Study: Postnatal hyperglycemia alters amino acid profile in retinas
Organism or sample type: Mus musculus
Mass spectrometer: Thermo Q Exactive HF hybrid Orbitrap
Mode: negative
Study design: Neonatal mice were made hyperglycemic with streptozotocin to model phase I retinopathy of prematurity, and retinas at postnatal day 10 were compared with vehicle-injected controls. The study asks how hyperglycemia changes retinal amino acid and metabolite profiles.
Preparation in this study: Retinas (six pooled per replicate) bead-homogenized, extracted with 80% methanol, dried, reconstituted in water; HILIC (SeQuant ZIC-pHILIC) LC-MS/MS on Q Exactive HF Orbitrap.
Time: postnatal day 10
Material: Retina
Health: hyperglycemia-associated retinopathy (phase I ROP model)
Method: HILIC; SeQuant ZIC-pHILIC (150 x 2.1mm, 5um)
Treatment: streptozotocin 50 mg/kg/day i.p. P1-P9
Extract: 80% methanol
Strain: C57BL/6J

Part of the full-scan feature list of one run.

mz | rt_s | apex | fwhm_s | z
94.9624 | 1109 | 2.7e4 | 12 | -
323.1456 | 1110 | 3.3e4 | 23 | -
112.9360 | 1110 | 2.0e4 | 7 | -
94.9964 | 1112 | 2.6e4 | 8 | -
264.9081 | 1113 | 4.0e4 | 106 | -
268.9241 | 1113 | 2.1e4 | 104 | -
93.0177 | 1114 | 3.8e4 | 6 | -
196.9280 | 1114 | 2.3e4 | 46 | -
228.9313 | 1117 | 1.5e5 | 107 | -
98.9656 | 1117 | 1.9e4 | 11 | -
112.9360 | 1119 | 4.4e4 | 11 | -
272.9214 | 1121 | 1.8e4 | 107 | -
180.9572 | 1123 | 2.7e4 | 110 | -
294.9032 | 1124 | 4.9e4 | 103 | -
222.9143 | 1125 | 5.4e4 | 106 | -
262.9071 | 1125 | 3.5e4 | 103 | -
134.9720 | 1125 | 3.2e4 | 109 | -
328.8790 | 1125 | 2.2e4 | 99 | -
334.8960 | 1127 | 3.3e4 | 83 | -
246.9294 | 1127 | 2.0e4 | 103 | -
94.9964 | 1128 | 2.5e4 | 8 | -
91.0386 | 1128 | 1.9e4 | 18 | -
94.9959 | 1135 | 3.0e4 | 32 | -
106.0398 | 1138 | 8.8e4 | 6 | -
96.9762 | 1141 | 8.4e4 | 203 | -
98.9656 | 1141 | 2.2e4 | 44 | -
357.0265 | 1144 | 4.8e4 | 34 | -
327.0311 | 1144 | 2.1e4 | 38 | -
94.9629 | 1145 | 2.9e4 | 15 | -
237.1238 | 1146 | 6.3e4 | 110 | 1
169.0972 | 1146 | 5.4e4 | 35 | -
287.0386 | 1146 | 4.4e4 | 31 | -
145.0660 | 1146 | 3.0e4 | 9 | -
287.0292 | 1146 | 2.0e4 | 31 | -
114.9351 | 1148 | 5.4e4 | 41 | -
145.1288 | 1148 | 3.9e4 | 9 | -
94.9962 | 1148 | 2.8e4 | 11 | -
91.0364 | 1148 | 1.9e4 | 59 | -
241.0855 | 1149 | 2.7e4 | 31 | -
265.0566 | 1150 | 8.8e4 | 27 | 1
251.0620 | 1150 | 8.0e4 | 26 | 1
154.0610 | 1150 | 4.0e4 | 30 | -
146.0941 | 1150 | 2.6e4 | 20 | -
170.9959 | 1150 | 2.1e4 | 217 | -
319.0629 | 1152 | 1.7e5 | 26 | -
238.8911 | 1152 | 1.7e5 | 21 | -
313.1853 | 1152 | 1.2e5 | 26 | 1
291.0547 | 1152 | 7.5e4 | 28 | 1
219.0655 | 1152 | 3.7e4 | 27 | -
165.0394 | 1152 | 2.9e4 | 156 | -
419.1496 | 1152 | 2.6e4 | 21 | -
229.0799 | 1153 | 1.0e5 | 28 | 1
93.0177 | 1153 | 4.9e4 | 44 | -
260.8732 | 1153 | 4.1e4 | 21 | -
353.1778 | 1153 | 2.0e4 | 17 | -
94.9957 | 1154 | 2.6e4 | 16 | -
265.0474 | 1154 | 1.8e4 | 24 | -
94.9624 | 1157 | 2.9e4 | 38 | -
91.0051 | 1157 | 1.9e4 | 44 | -
203.0878 | 1158 | 2.1e4 | 30 | -
285.0377 | 1158 | 2.0e4 | 34 | -
146.9647 | 1161 | 1.3e5 | 28 | -
114.9351 | 1161 | 5.1e4 | 290 | -
118.9170 | 1161 | 4.9e4 | 26 | -
230.0751 | 1161 | 4.9e4 | 30 | -
109.0395 | 1164 | 3.8e4 | 37 | -
158.9242 | 1165 | 5.4e4 | 20 | -
93.0177 | 1165 | 4.4e4 | 14 | -
397.0190 | 1165 | 1.8e4 | 41 | -
98.9655 | 1166 | 2.1e4 | 8 | -
340.8395 | 1168 | 4.1e4 | 18 | -
92.0242 | 1168 | 3.5e4 | 86 | -
194.9389 | 1168 | 2.0e4 | 12 | -
107.0351 | 1169 | 5.0e4 | 11 | -
94.9959 | 1173 | 3.0e4 | 10 | -
194.9389 | 1177 | 2.1e4 | 8 | -
235.9530 | 1179 | 9.4e4 | 218 | -
313.9306 | 1179 | 2.2e4 | 39 | -
264.9080 | 1180 | 3.0e4 | 36 | -
268.9240 | 1181 | 1.9e4 | 40 | -
195.9049 | 1181 | 1.9e4 | 36 | -
224.9151 | 1184 | 5.6e4 | 40 | -
262.9070 | 1184 | 3.0e4 | 39 | -
117.9274 | 1184 | 2.1e4 | 37 | -
294.9032 | 1186 | 4.5e4 | 33 | -
194.9389 | 1186 | 2.0e4 | 9 | -
328.8789 | 1186 | 1.9e4 | 35 | -
246.9293 | 1186 | 1.8e4 | 36 | -
334.8959 | 1190 | 3.3e4 | 31 | -
96.9763 | 1191 | 6.6e4 | 10 | -
93.0177 | 1193 | 4.3e4 | 10 | -
194.9388 | 1194 | 1.8e4 | 5 | -
398.8240 | 1195 | 2.8e4 | 18 | -
91.0388 | 1198 | 2.2e4 | 145 | -
154.9462 | 1200 | 8.7e4 | 236 | -
173.9565 | 1200 | 7.4e4 | 348 | -
94.9958 | 1200 | 2.8e4 | 9 | -
91.0367 | 1201 | 1.9e4 | 66 | -
93.0177 | 1202 | 4.6e4 | 21 | -
94.9630 | 1202 | 2.6e4 | 9 | -
